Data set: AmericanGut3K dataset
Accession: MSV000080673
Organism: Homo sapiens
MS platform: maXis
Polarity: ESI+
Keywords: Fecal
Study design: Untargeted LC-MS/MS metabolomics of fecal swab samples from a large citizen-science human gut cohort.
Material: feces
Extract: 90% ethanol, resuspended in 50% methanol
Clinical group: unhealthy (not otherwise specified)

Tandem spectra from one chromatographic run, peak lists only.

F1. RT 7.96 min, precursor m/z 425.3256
80.9113 : 4.5, 107.0883 : 6.6, 141.0341 : 4.3, 239.0912 : 3.1, 264.2678 : 4.1, 283.1984 : 6.4, 312.8990 : 8.0, 423.2464 : 4.5,
423.3022 : 7.2, 425.3259 : 100.0

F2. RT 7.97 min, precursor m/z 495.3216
97.0972 : 2.9, 123.1163 : 2.9, 303.9468 : 3.4, 311.2932 : 32.5, 312.3004 : 15.0, 367.2459 : 3.2, 371.2399 : 3.0, 451.3707 : 3.3,
492.3394 : 3.5, 495.3260 : 100.0

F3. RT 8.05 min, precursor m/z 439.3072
98.9825 : 6.9, 102.0665 : 7.1, 214.2196 : 5.0, 257.1905 : 5.8, 284.2583 : 7.1, 285.2705 : 5.8, 294.1054 : 5.2, 431.7628 : 5.6,
437.1874 : 8.0, 439.3052 : 100.0

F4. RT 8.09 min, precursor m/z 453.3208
83.0857 : 5.7, 98.9847 : 5.5, 116.9304 : 5.5, 136.1214 : 5.3, 175.1478 : 5.9, 311.2896 : 9.6, 393.3082 : 5.5, 413.8029 : 5.9,
450.3477 : 5.9, 453.3215 : 100.0

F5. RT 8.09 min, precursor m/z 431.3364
98.9820 : 15.3, 120.0799 : 12.5, 151.0826 : 6.0, 181.9727 : 5.6, 219.1315 : 6.0, 267.2694 : 5.6, 283.2570 : 10.3, 311.2940 : 100.0,
312.2981 : 24.3, 324.3005 : 8.6

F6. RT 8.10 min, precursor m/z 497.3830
95.0864 : 57.4, 97.0994 : 77.9, 98.9830 : 57.4, 111.1152 : 51.5, 261.2484 : 57.4, 311.2947 : 100.0, 317.3230 : 91.2, 439.3360 : 53.0,
472.8479 : 53.0, 475.3992 : 72.0

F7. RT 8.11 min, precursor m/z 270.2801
83.0870 : 7.2, 100.0782 : 11.6, 113.1023 : 10.3, 115.0714 : 4.9, 123.1214 : 6.2, 228.2328 : 9.8, 228.2669 : 6.2, 270.2767 : 100.0

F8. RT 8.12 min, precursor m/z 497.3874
97.1033 : 90.5, 123.1151 : 100.0, 125.0971 : 46.0, 151.1516 : 73.0, 155.0134 : 47.6, 187.0580 : 55.6, 261.2601 : 55.6, 311.2985 : 65.1,
318.3362 : 79.4, 455.3338 : 55.6

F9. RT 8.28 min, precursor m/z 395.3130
95.8844 : 9.4, 111.1141 : 6.0, 140.1091 : 6.0, 176.1557 : 6.2, 277.1212 : 6.0, 352.3170 : 7.8, 393.2056 : 12.0, 393.3143 : 13.4,
393.3386 : 10.8, 395.3159 : 100.0

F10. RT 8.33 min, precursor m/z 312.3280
141.9545 : 6.1, 168.0710 : 6.5, 199.1525 : 4.8, 201.1630 : 4.1, 205.1191 : 7.7, 239.8850 : 5.1, 310.3174 : 4.6, 312.3265 : 100.0

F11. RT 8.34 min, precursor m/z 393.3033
98.9895 : 25.6, 101.0995 : 24.1, 135.1113 : 21.1, 155.1841 : 24.8, 165.1662 : 26.3, 177.0761 : 21.1, 188.1225 : 35.4, 358.9969 : 24.8,
377.3220 : 22.6, 391.3116 : 100.0

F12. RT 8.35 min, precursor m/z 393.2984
149.0253 : 5.7, 177.0706 : 3.6, 181.1924 : 3.4, 229.2190 : 3.9, 239.1548 : 3.6, 256.2597 : 5.6, 281.1791 : 5.1, 325.0961 : 3.9,
391.3033 : 33.0, 393.3009 : 100.0

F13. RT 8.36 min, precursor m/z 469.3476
95.0858 : 9.6, 111.1190 : 7.8, 113.1012 : 8.6, 165.1706 : 8.6, 291.3011 : 11.5, 311.2944 : 10.8, 351.3246 : 8.2, 379.8877 : 7.8,
449.3904 : 8.0, 469.3495 : 100.0

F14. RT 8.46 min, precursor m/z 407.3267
95.0733 : 7.9, 98.9843 : 100.0, 137.1332 : 6.5, 141.0569 : 7.9, 203.1550 : 7.2, 257.1895 : 6.5, 303.1365 : 7.4, 347.3008 : 8.6,
405.3175 : 61.8, 407.3309 : 53.0

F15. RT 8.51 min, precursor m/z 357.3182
79.0556 : 7.6, 95.0843 : 10.5, 109.0969 : 6.1, 137.1323 : 7.1, 171.1160 : 14.4, 255.1548 : 10.0, 338.1162 : 5.9, 342.3086 : 7.1,
355.2990 : 9.0, 357.3208 : 100.0

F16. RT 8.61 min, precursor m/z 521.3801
81.0706 : 6.8, 103.0773 : 7.8, 125.1375 : 5.2, 151.1456 : 7.4, 311.2520 : 8.5, 311.2939 : 92.7, 312.2986 : 37.7, 345.3565 : 7.4,
461.3612 : 20.0, 521.3807 : 100.0

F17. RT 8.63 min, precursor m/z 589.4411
101.0978 : 47.9, 115.1125 : 80.0, 117.0908 : 91.1, 175.1320 : 52.6, 187.2031 : 31.1, 309.2705 : 27.4, 310.3134 : 91.1, 527.4401 : 27.4,
558.0181 : 49.5, 586.0399 : 100.0

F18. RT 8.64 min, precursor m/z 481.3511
87.0425 : 7.9, 127.0352 : 7.3, 175.1003 : 8.9, 177.1120 : 9.2, 189.1227 : 7.6, 244.0825 : 7.3, 259.0903 : 7.9, 405.3234 : 9.7,
418.3544 : 9.4, 481.3487 : 100.0

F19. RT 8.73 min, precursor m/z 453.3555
98.9833 : 4.7, 111.1135 : 1.7, 116.9951 : 1.6, 131.0705 : 1.5, 178.1663 : 1.8, 267.1652 : 1.9, 282.2737 : 1.9, 354.2133 : 1.6,
451.3184 : 1.8, 453.3553 : 100.0

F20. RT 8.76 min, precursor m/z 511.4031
186.1190 : 1.4, 282.1635 : 1.2, 371.8015 : 1.6, 403.3457 : 1.4, 428.8098 : 1.2, 430.3420 : 1.2, 453.5333 : 1.4, 465.2465 : 1.2,
509.5144 : 1.4, 511.3969 : 100.0

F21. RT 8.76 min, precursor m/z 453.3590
87.0411 : 8.0, 123.1118 : 4.0, 171.1316 : 3.7, 181.9474 : 4.3, 187.0581 : 5.5, 267.1801 : 4.0, 283.1838 : 4.8, 369.3036 : 4.9,
451.3698 : 4.0, 453.3557 : 100.0

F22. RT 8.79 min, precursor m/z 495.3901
98.9844 : 100.0, 116.9940 : 6.3, 139.1465 : 4.1, 267.1713 : 16.6, 304.1967 : 3.8, 373.3914 : 3.9, 435.3648 : 25.9, 436.3659 : 5.8,
457.3479 : 9.1, 493.3643 : 4.1

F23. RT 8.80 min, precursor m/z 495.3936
98.9558 : 2.1, 98.9842 : 100.0, 116.9927 : 3.2, 123.1153 : 2.5, 156.9916 : 3.5, 267.1706 : 16.8, 285.1742 : 2.6, 435.3603 : 16.0,
436.3717 : 6.0, 457.3436 : 6.7

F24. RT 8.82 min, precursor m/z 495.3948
98.9844 : 100.0, 99.1175 : 2.7, 267.1717 : 17.3, 285.1927 : 2.4, 435.3600 : 22.9, 436.3637 : 9.3, 437.3568 : 2.1, 457.3429 : 11.8

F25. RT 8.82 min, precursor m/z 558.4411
81.0322 : 7.3, 98.9830 : 8.0, 117.0902 : 14.4, 123.0919 : 15.1, 124.0862 : 100.0, 125.0705 : 8.6, 126.0654 : 13.0, 175.1323 : 10.0,
186.1249 : 9.5, 555.4272 : 25.7

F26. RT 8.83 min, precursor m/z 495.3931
80.9761 : 2.1, 98.9846 : 100.0, 116.9918 : 4.4, 267.1731 : 15.2, 435.3587 : 20.8, 436.3667 : 5.1, 457.3415 : 3.9, 493.3914 : 2.0

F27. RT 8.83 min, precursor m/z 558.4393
117.0919 : 12.0, 123.0928 : 6.0, 124.0872 : 100.0, 125.0884 : 6.6, 126.0682 : 14.8, 137.1065 : 6.4, 175.1312 : 7.4, 233.1774 : 8.9,
244.1633 : 6.1, 555.4290 : 5.9

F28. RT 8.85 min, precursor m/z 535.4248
98.9846 : 24.8, 101.0700 : 100.0, 184.9303 : 12.2, 198.9076 : 54.3, 282.2788 : 57.4, 283.2830 : 21.3, 299.3028 : 13.5, 500.2639 : 12.4,
532.3911 : 12.4, 533.3902 : 22.4

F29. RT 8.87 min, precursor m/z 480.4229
98.9846 : 100.0, 99.1119 : 2.2, 100.9871 : 3.3, 116.9950 : 2.3, 177.1067 : 2.3, 267.1743 : 14.6, 268.1725 : 9.9, 435.3708 : 3.7,
436.3696 : 10.0, 444.0420 : 2.8

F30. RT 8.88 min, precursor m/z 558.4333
98.9852 : 5.7, 117.0904 : 13.3, 123.0909 : 4.4, 124.0871 : 100.0, 125.0847 : 7.5, 126.0651 : 10.2, 175.1333 : 7.9, 186.1218 : 7.7,
215.1475 : 4.2, 555.4267 : 3.8

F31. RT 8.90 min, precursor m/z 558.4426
98.9836 : 8.3, 108.0870 : 5.4, 117.0940 : 7.4, 123.0936 : 3.5, 124.0873 : 100.0, 126.0675 : 10.7, 175.1306 : 10.3, 435.3514 : 3.4,
555.4232 : 4.0, 556.4221 : 5.1

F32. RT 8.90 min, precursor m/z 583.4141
89.0604 : 13.4, 98.9841 : 21.8, 99.0770 : 7.9, 111.1207 : 6.5, 151.1154 : 6.8, 257.1882 : 9.9, 411.9726 : 6.0, 435.3627 : 7.9,
558.0213 : 21.3, 583.4155 : 100.0

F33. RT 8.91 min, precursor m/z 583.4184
98.9835 : 7.5, 117.0900 : 4.2, 175.1325 : 4.4, 212.9193 : 3.0, 265.2735 : 3.0, 269.9464 : 3.2, 558.0135 : 7.3, 562.5238 : 7.1,
581.4373 : 3.7, 583.4168 : 100.0

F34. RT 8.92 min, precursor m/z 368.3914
85.1022 : 8.1, 108.0876 : 9.6, 129.0654 : 6.7, 131.0860 : 7.0, 157.1042 : 8.7, 177.1712 : 7.0, 214.2126 : 7.0, 236.1463 : 7.2,
265.2524 : 6.7, 368.3893 : 100.0

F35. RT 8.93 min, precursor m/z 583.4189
98.9830 : 6.0, 117.0896 : 4.2, 148.0891 : 3.1, 264.2703 : 4.4, 436.3687 : 3.2, 558.0155 : 3.7, 562.5168 : 3.1, 563.5230 : 3.8,
580.2532 : 3.1, 583.4183 : 100.0

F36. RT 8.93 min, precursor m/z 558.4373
87.0450 : 3.5, 123.0944 : 4.4, 124.0864 : 100.0, 125.0893 : 11.9, 126.0671 : 20.6, 132.0667 : 4.2, 175.1333 : 5.6, 215.1513 : 4.1,
233.1771 : 4.9, 435.3612 : 5.5

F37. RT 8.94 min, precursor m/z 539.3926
81.0709 : 3.9, 98.9827 : 7.2, 101.0723 : 7.4, 117.0898 : 4.2, 282.2831 : 21.5, 283.2834 : 6.3, 299.3062 : 9.1, 537.5330 : 13.0,
537.6124 : 5.4, 539.3929 : 100.0

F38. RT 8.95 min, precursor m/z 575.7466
117.0906 : 100.0, 118.0963 : 15.3, 139.0873 : 15.3, 175.1331 : 22.6, 215.1490 : 26.4, 233.1742 : 31.6, 291.2167 : 21.9, 339.3226 : 26.0,
572.0222 : 15.3, 573.3610 : 32.3

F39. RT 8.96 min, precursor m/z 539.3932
98.9819 : 6.6, 101.0692 : 10.8, 117.0926 : 2.5, 137.0147 : 2.9, 233.1763 : 2.6, 282.2805 : 20.0, 299.3062 : 3.2, 359.3679 : 4.0,
537.5312 : 7.6, 539.3930 : 100.0

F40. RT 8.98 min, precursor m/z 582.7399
98.9848 : 63.9, 117.0925 : 61.7, 244.1681 : 59.4, 273.1903 : 69.2, 280.2646 : 66.9, 282.2821 : 51.1, 283.2689 : 53.4, 558.0173 : 98.5,
579.4210 : 100.0, 580.4297 : 71.4

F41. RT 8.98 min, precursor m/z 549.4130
98.9855 : 13.0, 114.0902 : 8.0, 117.0880 : 5.9, 175.1454 : 6.9, 243.1796 : 6.9, 267.1743 : 7.0, 350.2501 : 6.1, 489.3923 : 13.7,
530.3330 : 6.5, 549.4163 : 100.0

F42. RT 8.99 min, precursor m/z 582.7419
81.0311 : 65.6, 98.9837 : 86.9, 117.0891 : 100.0, 175.1320 : 61.5, 186.1226 : 43.4, 267.1707 : 76.2, 284.3000 : 54.9, 389.2533 : 45.9,
558.0205 : 50.8, 579.4069 : 46.7

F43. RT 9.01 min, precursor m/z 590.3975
95.0853 : 13.6, 117.0925 : 33.6, 209.2263 : 10.2, 215.1429 : 12.3, 311.3125 : 10.2, 367.3606 : 18.4, 467.3095 : 18.6, 588.4220 : 12.9,
588.5499 : 16.5, 590.4025 : 100.0

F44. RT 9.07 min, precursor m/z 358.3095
141.1273 : 5.0, 186.1536 : 4.6, 202.1202 : 3.4, 244.1702 : 4.9, 326.1300 : 5.3, 338.3411 : 5.3, 342.2772 : 8.6, 343.2836 : 10.5,
356.3262 : 3.6, 358.3127 : 100.0

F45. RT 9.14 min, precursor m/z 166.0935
83.0631 : 5.6, 84.0449 : 3.5, 115.0614 : 4.4, 120.0797 : 1.9, 124.0872 : 74.1, 125.0839 : 3.3, 148.0906 : 5.0, 149.0246 : 2.0,
166.0974 : 100.0

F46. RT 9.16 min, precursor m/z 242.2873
85.1014 : 3.6, 139.0461 : 3.6, 156.1125 : 3.4, 242.2856 : 100.0

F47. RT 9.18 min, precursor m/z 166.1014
83.0614 : 16.3, 84.0423 : 4.7, 85.0417 : 4.4, 124.0870 : 92.9, 125.0854 : 10.5, 126.0745 : 2.4, 148.0882 : 13.7, 149.0710 : 4.4,
150.0666 : 2.8, 166.0985 : 100.0

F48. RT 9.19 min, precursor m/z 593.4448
81.0315 : 20.1, 117.0916 : 100.0, 157.1058 : 18.2, 175.1304 : 43.8, 186.1261 : 38.0, 215.1460 : 44.3, 233.1741 : 46.4, 244.1606 : 31.9,
291.2192 : 18.5, 310.3110 : 19.3

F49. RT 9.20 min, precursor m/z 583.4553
98.9828 : 5.4, 117.0909 : 8.5, 175.1371 : 3.6, 204.1543 : 3.9, 282.2753 : 3.0, 558.0053 : 5.8, 580.2482 : 3.1, 581.4212 : 9.5,
581.9129 : 4.7, 583.4559 : 100.0

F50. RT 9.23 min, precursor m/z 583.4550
98.9823 : 1.0, 233.1812 : 1.0, 243.1189 : 0.9, 244.1213 : 1.2, 401.4154 : 1.2, 558.0145 : 1.3, 581.2867 : 1.5, 581.4229 : 3.7,
581.9051 : 1.9, 583.4547 : 100.0

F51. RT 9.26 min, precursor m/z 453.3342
95.0874 : 7.1, 98.9859 : 36.7, 187.0359 : 45.1, 205.0428 : 6.1, 211.2021 : 6.7, 267.1712 : 18.0, 433.3540 : 7.8, 451.3700 : 7.6,
451.4062 : 13.5, 453.3331 : 100.0

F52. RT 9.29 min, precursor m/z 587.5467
117.0924 : 4.3, 149.1291 : 4.1, 175.1324 : 4.5, 265.2718 : 2.6, 331.2490 : 3.2, 558.0095 : 3.2, 584.4698 : 4.0, 585.4633 : 3.7,
586.0431 : 4.5, 587.5483 : 100.0

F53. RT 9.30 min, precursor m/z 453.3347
98.9825 : 19.7, 126.0691 : 3.9, 163.1488 : 5.1, 187.0380 : 59.2, 251.1776 : 4.1, 267.1743 : 4.7, 429.7614 : 4.7, 436.3711 : 6.9,
451.4036 : 8.1, 453.3329 : 100.0

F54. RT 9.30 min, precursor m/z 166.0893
83.0603 : 2.2, 84.0437 : 4.5, 101.0768 : 2.2, 109.0393 : 2.7, 123.0905 : 2.5, 124.0874 : 100.0, 125.0872 : 7.3, 148.0894 : 3.7,
149.0930 : 4.6, 150.0646 : 3.7

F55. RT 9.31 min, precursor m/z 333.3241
123.0875 : 10.4, 137.0965 : 5.1, 163.0017 : 5.1, 219.8594 : 6.3, 235.1401 : 7.5, 240.2782 : 5.9, 305.1504 : 5.9, 318.3156 : 12.8,
331.2165 : 12.2, 333.3282 : 100.0

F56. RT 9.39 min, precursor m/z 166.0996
83.0608 : 2.3, 124.0869 : 53.7, 125.0733 : 3.4, 147.0758 : 1.2, 148.0857 : 6.8, 149.0853 : 1.2, 166.0975 : 100.0

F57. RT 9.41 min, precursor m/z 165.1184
85.0401 : 4.1, 121.1032 : 3.9, 123.0527 : 4.6, 123.0904 : 5.5, 124.0866 : 100.0, 125.0704 : 8.0, 146.0634 : 3.8, 148.0862 : 11.1,
149.0747 : 8.4, 165.1154 : 23.9

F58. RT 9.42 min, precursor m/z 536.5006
101.0714 : 100.0, 236.2372 : 14.8, 262.2536 : 59.0, 264.2710 : 19.0, 280.2638 : 13.5, 281.2969 : 13.8, 282.2803 : 67.7, 500.4729 : 12.4,
518.4942 : 39.1, 519.5015 : 14.6

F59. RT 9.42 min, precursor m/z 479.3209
98.9845 : 100.0, 267.1732 : 10.7, 285.1844 : 2.4, 311.1442 : 2.5, 435.2200 : 2.2, 435.3605 : 19.5, 436.3600 : 9.9, 438.3662 : 5.5,
476.3592 : 3.0, 479.3265 : 25.3

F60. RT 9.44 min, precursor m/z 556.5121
123.1184 : 16.1, 124.0853 : 73.7, 252.2709 : 19.3, 266.2870 : 19.0, 270.2791 : 27.9, 284.2998 : 29.3, 520.5128 : 24.5, 538.5201 : 100.0,
539.5277 : 26.1, 553.4537 : 22.6

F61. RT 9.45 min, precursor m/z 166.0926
84.0428 : 9.0, 124.0876 : 100.0, 125.0684 : 11.2, 125.0897 : 10.3, 126.0653 : 4.4, 139.1210 : 4.9, 148.0870 : 6.5, 149.0858 : 11.2,
150.0627 : 6.6, 164.1148 : 4.4

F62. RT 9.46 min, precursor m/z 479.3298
86.1040 : 4.0, 87.9740 : 3.3, 98.9842 : 100.0, 100.9874 : 4.2, 116.9955 : 5.0, 267.1679 : 11.3, 311.1371 : 8.7, 435.3580 : 13.0,
436.3712 : 11.6, 479.3278 : 34.6

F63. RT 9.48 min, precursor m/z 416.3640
150.0661 : 5.8, 151.0757 : 83.5, 152.0806 : 10.2, 177.0926 : 12.3, 191.1048 : 25.2, 298.0496 : 4.5, 373.3126 : 9.4, 376.1254 : 4.8,
414.3805 : 5.5, 416.3669 : 100.0

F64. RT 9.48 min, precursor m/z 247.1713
88.9045 : 6.1, 124.0856 : 100.0, 125.0904 : 12.1, 148.0865 : 4.7, 189.1095 : 4.7, 190.0968 : 13.2, 247.1693 : 21.8

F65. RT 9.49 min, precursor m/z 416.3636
123.0794 : 13.3, 150.0649 : 24.9, 151.0746 : 100.0, 152.0805 : 12.2, 177.0921 : 17.3, 178.1024 : 12.7, 191.1068 : 42.6, 205.1170 : 21.4,
414.3808 : 22.5, 416.3690 : 93.2

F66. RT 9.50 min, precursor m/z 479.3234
98.9851 : 100.0, 116.9982 : 5.5, 177.1112 : 3.5, 267.1697 : 22.7, 311.1380 : 9.4, 435.3625 : 11.1, 436.3602 : 10.6, 437.3635 : 4.0,
476.2831 : 3.9, 479.3236 : 50.5

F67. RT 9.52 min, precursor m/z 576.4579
139.0921 : 19.0, 140.0950 : 20.4, 167.0870 : 22.8, 278.2208 : 18.5, 333.3503 : 16.1, 517.4167 : 41.7, 518.4405 : 29.4, 533.8383 : 25.1,
574.3811 : 35.5, 576.4528 : 100.0

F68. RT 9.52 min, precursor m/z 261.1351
131.0879 : 42.9, 148.0830 : 100.0, 171.0674 : 31.7, 207.1400 : 44.4, 220.1841 : 49.2, 259.1640 : 41.3

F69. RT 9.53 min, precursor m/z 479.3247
98.9842 : 100.0, 100.9130 : 3.8, 116.9908 : 9.3, 267.1666 : 23.1, 285.2077 : 6.4, 311.1398 : 6.0, 421.1931 : 4.7, 435.3598 : 34.1,
436.3625 : 8.4, 479.3229 : 75.0

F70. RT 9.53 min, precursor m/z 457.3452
175.0946 : 1.9, 289.1521 : 5.9, 290.1672 : 2.3, 399.1411 : 1.6, 413.3906 : 3.0, 438.3857 : 1.9, 449.2220 : 2.3, 454.3334 : 1.6,
455.3357 : 2.8, 457.3426 : 100.0

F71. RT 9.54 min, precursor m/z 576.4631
130.0367 : 11.0, 139.0829 : 7.6, 141.0800 : 7.9, 277.0037 : 9.0, 323.0993 : 7.3, 343.1358 : 8.1, 517.4220 : 11.2, 573.4040 : 19.7,
574.3676 : 18.0, 576.4636 : 100.0

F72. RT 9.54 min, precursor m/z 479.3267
98.9848 : 100.0, 100.9894 : 4.5, 124.9370 : 7.2, 267.1726 : 21.6, 286.1807 : 4.2, 361.1516 : 3.4, 435.3625 : 15.8, 437.3725 : 4.0,
477.4527 : 3.8, 479.3244 : 79.9

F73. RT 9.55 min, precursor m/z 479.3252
98.9842 : 100.0, 124.9396 : 3.3, 267.1685 : 19.8, 311.1318 : 8.0, 435.3505 : 8.7, 436.3640 : 9.4, 462.4908 : 4.5, 465.3845 : 4.1,
476.3753 : 5.0, 479.3256 : 99.8

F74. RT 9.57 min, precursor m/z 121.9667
82.0644 : 63.4, 84.0806 : 78.0, 121.9653 : 100.0

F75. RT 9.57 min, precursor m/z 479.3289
98.9840 : 100.0, 124.9374 : 6.5, 169.1865 : 3.3, 267.1747 : 16.4, 311.1400 : 7.7, 313.7036 : 3.5, 343.2431 : 3.5, 435.3604 : 11.5,
436.3734 : 8.8, 479.3247 : 79.5

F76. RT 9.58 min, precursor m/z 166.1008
85.0388 : 3.5, 107.0597 : 1.9, 121.0788 : 2.1, 124.0864 : 73.2, 125.0719 : 11.8, 125.0914 : 7.0, 126.0695 : 1.8, 127.1215 : 1.5,
150.0716 : 2.7, 166.0976 : 100.0

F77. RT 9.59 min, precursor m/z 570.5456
266.2916 : 7.2, 267.2840 : 5.3, 268.2665 : 8.5, 284.2928 : 14.8, 534.5490 : 5.7, 550.5179 : 5.6, 552.5391 : 55.4, 553.5385 : 14.0,
568.2791 : 5.5, 570.5500 : 100.0

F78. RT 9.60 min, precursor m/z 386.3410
89.0651 : 3.7, 135.1163 : 3.0, 189.1145 : 2.7, 258.1904 : 3.2, 338.3476 : 2.8, 356.2929 : 3.3, 370.3129 : 11.6, 371.3188 : 3.4,
384.2827 : 6.4, 386.3434 : 100.0

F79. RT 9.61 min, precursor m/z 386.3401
160.1126 : 3.5, 202.1277 : 4.6, 251.2431 : 4.7, 271.1817 : 3.8, 277.2795 : 3.7, 278.2094 : 4.4, 370.3111 : 7.8, 371.3202 : 5.5,
372.3253 : 5.7, 386.3407 : 100.0

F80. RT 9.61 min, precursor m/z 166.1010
84.0416 : 2.7, 124.0876 : 100.0, 125.0842 : 5.9, 148.0870 : 5.4

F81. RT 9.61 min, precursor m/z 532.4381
101.0707 : 100.0, 165.0930 : 25.6, 176.1516 : 11.4, 207.0992 : 19.9, 208.1040 : 14.2, 249.0914 : 11.7, 473.3854 : 11.1, 529.0460 : 12.3,
529.4034 : 13.0, 532.4340 : 22.5

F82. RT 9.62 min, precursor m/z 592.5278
157.0241 : 11.1, 310.3114 : 11.1, 429.3175 : 7.4, 529.4244 : 17.7, 579.9368 : 7.9, 589.3267 : 10.0, 589.3859 : 11.9, 589.4434 : 33.3,
590.4372 : 9.0, 592.5248 : 100.0

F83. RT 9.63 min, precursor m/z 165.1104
82.0677 : 3.6, 83.0567 : 4.1, 84.0452 : 2.7, 97.0700 : 3.2, 123.0964 : 4.4, 124.0870 : 100.0, 125.0717 : 5.9, 125.0929 : 5.9,
148.0887 : 4.9, 165.1126 : 61.9

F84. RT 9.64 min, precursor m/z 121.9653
121.9614 : 45.2, 122.0593 : 16.9, 122.0942 : 100.0

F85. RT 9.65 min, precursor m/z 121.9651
121.0831 : 54.7, 121.9652 : 100.0, 122.0690 : 39.4, 122.0937 : 40.1

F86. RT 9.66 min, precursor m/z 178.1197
91.0529 : 25.9, 119.0496 : 100.0, 121.0686 : 38.8, 125.0754 : 27.6, 134.0971 : 13.8, 136.0952 : 20.7, 137.1054 : 28.5, 151.0950 : 26.7

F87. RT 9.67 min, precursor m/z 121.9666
80.0496 : 20.2, 83.0598 : 30.7, 105.0452 : 21.1, 106.0712 : 21.9, 121.9629 : 100.0

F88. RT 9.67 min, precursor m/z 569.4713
233.1682 : 20.5, 282.2771 : 19.8, 284.2946 : 58.9, 285.2979 : 20.2, 534.5181 : 30.2, 552.5398 : 64.4, 553.5371 : 37.6, 554.5364 : 20.2,
567.4614 : 100.0, 569.4742 : 77.9

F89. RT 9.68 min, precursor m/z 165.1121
81.0420 : 2.4, 83.0606 : 10.3, 84.0461 : 4.2, 107.0606 : 3.0, 123.0947 : 2.5, 124.0874 : 100.0, 125.0854 : 5.9, 148.0323 : 2.7,
148.0842 : 6.4, 165.1136 : 34.6

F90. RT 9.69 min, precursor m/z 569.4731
95.0875 : 26.0, 266.2747 : 18.3, 284.2955 : 79.9, 311.3189 : 26.4, 534.5306 : 18.7, 535.5355 : 18.3, 552.5364 : 100.0, 553.5389 : 44.4,
567.4142 : 22.9, 567.4609 : 70.8

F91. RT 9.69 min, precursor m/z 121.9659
120.9827 : 27.0, 121.9633 : 72.0, 122.0728 : 100.0, 122.0947 : 63.0

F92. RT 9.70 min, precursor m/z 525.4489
101.0706 : 12.1, 226.2253 : 9.1, 283.2760 : 8.0, 327.2089 : 8.0, 463.2705 : 8.0, 475.4628 : 9.3, 477.1496 : 8.0, 509.3927 : 14.8,
522.5967 : 12.1, 525.4496 : 100.0

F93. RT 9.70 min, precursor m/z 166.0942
83.0584 : 5.1, 85.0356 : 1.6, 85.0582 : 1.9, 94.0805 : 3.0, 124.0866 : 78.7, 125.0860 : 11.8, 147.0889 : 1.6, 148.0883 : 1.7,
166.0972 : 100.0

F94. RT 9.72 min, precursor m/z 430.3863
98.9855 : 5.2, 149.0950 : 7.1, 159.1158 : 10.7, 163.1134 : 15.1, 165.0910 : 100.0, 166.0950 : 7.5, 177.0909 : 9.7, 191.1040 : 12.9,
205.1254 : 9.6, 428.3101 : 6.0

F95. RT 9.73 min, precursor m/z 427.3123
135.0779 : 11.8, 149.0926 : 9.9, 165.0912 : 100.0, 166.0952 : 8.5, 177.0924 : 13.8, 179.1091 : 7.6, 191.1044 : 9.2, 205.1209 : 7.8,
219.1369 : 8.3, 425.3741 : 6.7

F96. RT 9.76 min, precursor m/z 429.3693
149.0989 : 5.6, 165.0896 : 33.8, 166.0948 : 6.6, 177.0914 : 3.3, 205.1240 : 8.1, 219.1391 : 6.2, 411.3696 : 5.4, 427.2292 : 3.4,
427.3076 : 13.4, 429.3727 : 100.0

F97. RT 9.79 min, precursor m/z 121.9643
121.0830 : 32.3, 121.9671 : 100.0, 122.0984 : 61.6

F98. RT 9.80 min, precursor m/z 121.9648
121.9646 : 100.0, 122.0968 : 61.6

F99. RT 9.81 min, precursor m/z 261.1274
90.9748 : 54.5, 134.0725 : 75.8, 148.0836 : 100.0, 153.1284 : 78.8, 175.0712 : 54.5, 201.1371 : 69.7, 216.0886 : 66.7, 246.1486 : 75.8

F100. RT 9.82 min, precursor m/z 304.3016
91.0559 : 8.8, 118.0677 : 14.2, 148.0109 : 7.3, 162.0701 : 7.3, 169.0286 : 10.2, 190.0179 : 8.0, 212.2356 : 48.9, 258.0037 : 8.4,
264.1380 : 8.0, 304.3020 : 100.0
